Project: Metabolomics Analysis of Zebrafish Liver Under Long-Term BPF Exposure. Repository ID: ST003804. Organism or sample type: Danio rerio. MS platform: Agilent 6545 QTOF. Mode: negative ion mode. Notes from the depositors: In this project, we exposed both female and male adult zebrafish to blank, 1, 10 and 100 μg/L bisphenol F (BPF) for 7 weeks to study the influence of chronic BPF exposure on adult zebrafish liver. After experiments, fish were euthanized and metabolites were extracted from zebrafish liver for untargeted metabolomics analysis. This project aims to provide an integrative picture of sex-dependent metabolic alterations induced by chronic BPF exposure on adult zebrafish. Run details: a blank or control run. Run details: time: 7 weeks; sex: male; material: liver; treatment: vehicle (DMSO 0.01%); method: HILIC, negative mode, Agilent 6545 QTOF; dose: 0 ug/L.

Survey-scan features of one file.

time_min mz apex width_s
6.81 79.0 2.4e3 7
6.81 418.1 6.1e2 6
6.85 306.1 4.1e4 8
6.88 488.2 5.5e3 10
6.88 131.1 8.9e2 9
6.90 214.0 7.5e2 8
6.91 662.1 7.2e3 8
6.91 540.1 2.2e3 7
6.91 102.1 1.7e3 12
6.91 267.1 5.6e2 8
6.93 146.0 3.9e4 10
6.93 293.1 7.5e2 7
6.95 128.0 9.0e2 11
6.98 174.0 4.1e3 5
7.00 320.0 1.3e3 6
7.00 231.1 7.0e2 5
7.00 213.1 6.7e2 6
7.03 174.0 3.2e3 5
7.03 116.9 6.2e2 23
7.05 173.0 2.5e3 14
7.05 194.9 9.7e2 17
7.06 91.0 1.7e3 7
7.08 132.0 2.5e4 9
7.08 88.0 1.1e3 9
7.10 179.1 1.0e3 28
7.10 160.1 6.2e2 6
7.11 154.1 1.1e3 9
7.13 244.1 1.7e3 7
7.13 97.0 1.5e3 8
7.13 103.0 9.7e2 11
7.13 168.0 7.5e2 7
7.13 182.1 6.1e2 6
7.15 255.2 1.2e3 574
7.15 154.9 5.1e2 12
7.16 117.0 3.9e3 7
7.18 83.0 5.8e2 32
7.20 171.0 4.4e3 7
7.20 327.0 8.6e2 5
7.23 147.0 2.8e3 9
7.23 675.2 7.7e2 6
7.25 558.1 8.1e2 9
7.26 145.0 1.3e4 8
7.26 101.0 2.8e3 9
7.28 323.0 2.6e3 9
7.28 649.2 1.1e3 8
7.34 171.0 1.4e3 8
7.34 189.1 6.9e2 5
7.34 169.0 4.6e2 5
7.36 693.2 5.2e2 5
7.39 606.1 4.9e3 8
7.39 190.0 1.8e3 7
7.39 91.0 1.5e3 7
7.39 425.1 1.1e3 18
7.39 172.0 9.2e2 8
7.39 549.2 5.0e2 17
7.41 161.0 3.3e3 20
7.41 443.1 9.2e2 19
7.41 383.1 7.4e2 18
7.43 503.2 1.1e4 17
7.43 84.0 6.0e3 514
7.43 341.1 5.3e3 18
7.43 426.0 4.2e3 10
7.46 347.0 1.2e4 7
7.46 851.2 7.4e2 8
7.49 229.0 9.3e2 10
7.54 601.1 5.3e2 6
7.54 237.0 5.1e2 4
7.58 174.9 7.4e2 18
7.59 91.0 1.5e3 4
7.59 222.0 6.2e2 8
7.59 89.0 5.8e2 18
7.61 115.0 3.5e3 14
7.61 194.9 1.5e3 5
7.61 254.9 5.7e2 13
7.61 71.0 5.2e2 12
7.61 196.9 5.1e2 14
7.61 124.0 4.7e2 9
7.63 133.0 6.8e4 13
7.63 231.0 9.6e2 9
7.63 196.0 5.4e2 7
7.64 97.0 7.6e3 14
7.64 79.0 2.1e3 14
7.64 292.9 1.0e3 9
7.66 207.0 4.4e3 9
7.66 153.0 2.5e3 9
7.66 106.0 4.6e2 21
7.71 357.0 9.0e2 8
7.73 259.0 1.6e3 14
7.79 763.2 5.0e2 15
7.84 91.0 1.7e3 4
7.86 565.0 3.0e3 8
7.86 289.0 1.9e3 8
7.86 163.0 8.3e2 23
7.88 665.2 7.9e3 16
7.88 221.1 5.9e2 11
7.96 169.0 4.9e3 8
7.97 362.1 1.2e3 9
7.97 185.0 6.5e2 8
8.02 91.0 1.6e3 13
8.02 506.0 1.3e3 17
8.02 83.0 4.7e2 30
8.06 173.0 1.9e3 23
8.11 116.9 5.1e2 34
8.12 259.0 3.4e3 8
8.17 173.0 4.8e2 7
8.19 744.1 5.3e2 8
8.21 371.5 8.4e2 8
8.22 97.0 2.9e3 14
8.24 742.1 4.8e2 5
8.27 119.0 1.4e3 7
8.27 91.0 1.3e3 5
8.31 101.0 3.6e3 15
8.44 119.0 1.5e3 10
8.46 117.0 2.3e4 10
8.46 198.9 2.5e3 7
8.46 154.9 1.7e3 8
8.46 236.9 9.3e2 7
8.46 220.9 7.1e2 11
8.46 75.0 4.8e2 8
8.47 161.0 7.9e3 9
8.47 73.0 7.4e3 10
8.47 162.9 5.7e2 10
8.54 182.9 1.3e3 15
8.57 138.9 1.5e3 15
8.57 91.0 1.3e3 21
8.57 204.9 6.4e2 7
8.60 123.0 2.4e3 9
8.60 167.0 1.5e3 8
8.62 101.0 1.1e4 12
8.62 188.9 6.1e2 10
8.64 145.0 2.0e3 13
8.67 611.1 5.7e2 7
8.80 91.0 1.4e3 13
8.90 194.9 6.2e2 54
8.92 579.0 7.1e2 9
8.94 145.1 1.7e3 10
9.00 173.1 1.4e3 10
9.00 133.0 7.4e2 79
9.14 97.0 4.6e2 47
9.25 320.1 9.6e2 9
9.30 104.0 2.4e3 205
9.42 91.0 1.5e3 35
9.62 97.0 5.1e2 37
10.10 154.9 1.1e3 232
10.21 97.0 4.7e2 20
10.28 283.3 6.9e2 603
10.40 174.0 6.6e2 215
10.45 173.0 5.8e3 258
10.88 96.0 8.0e2 249
10.93 77.0 8.1e2 268
10.99 97.0 5.8e2 121
11.01 232.9 1.0e3 211
11.04 95.0 1.2e4 377
12.37 97.0 4.9e2 13
12.40 105.9 5.2e2 362
13.89 97.0 9.4e2 47
13.99 191.0 1.0e3 67
14.11 175.0 3.0e3 178
14.44 156.9 5.2e2 222
15.95 293.2 5.4e2 99
16.00 154.9 8.2e2 8
16.02 173.0 5.1e3 10
16.02 337.9 2.7e3 6
16.02 232.9 1.0e3 11
16.02 105.9 5.9e2 10
16.03 249.0 5.5e4 5
16.08 119.0 3.9e4 14
16.08 966.0 6.1e3 13
16.55 119.0 1.5e4 15
16.80 119.0 1.4e4 11
17.07 119.0 1.3e4 9
17.27 119.0 1.3e4 8
17.37 119.0 1.3e4 10
17.50 119.0 1.2e4 5
17.62 119.0 1.3e4 6
17.72 119.0 1.3e4 10
18.07 119.0 1.2e4 53
18.80 119.0 1.2e4 13
19.29 119.0 1.2e4 8
19.35 119.0 1.1e4 13
19.60 119.0 1.2e4 7
20.12 119.0 1.1e4 5
20.37 119.0 1.2e4 14
20.55 119.0 1.0e4 4
20.60 119.0 1.1e4 11
20.82 119.0 1.1e4 6
20.90 119.0 1.1e4 5
20.99 119.0 1.0e4 4
21.19 119.0 1.1e4 12
21.39 119.0 1.1e4 15
21.64 119.0 1.1e4 13
22.19 119.0 1.1e4 8
22.44 119.0 1.1e4 25
22.77 119.0 1.1e4 14
22.99 119.0 1.2e4 7
23.11 119.0 1.1e4 10
23.41 119.0 1.1e4 8
23.59 119.0 1.1e4 16
23.87 119.0 1.2e4 9
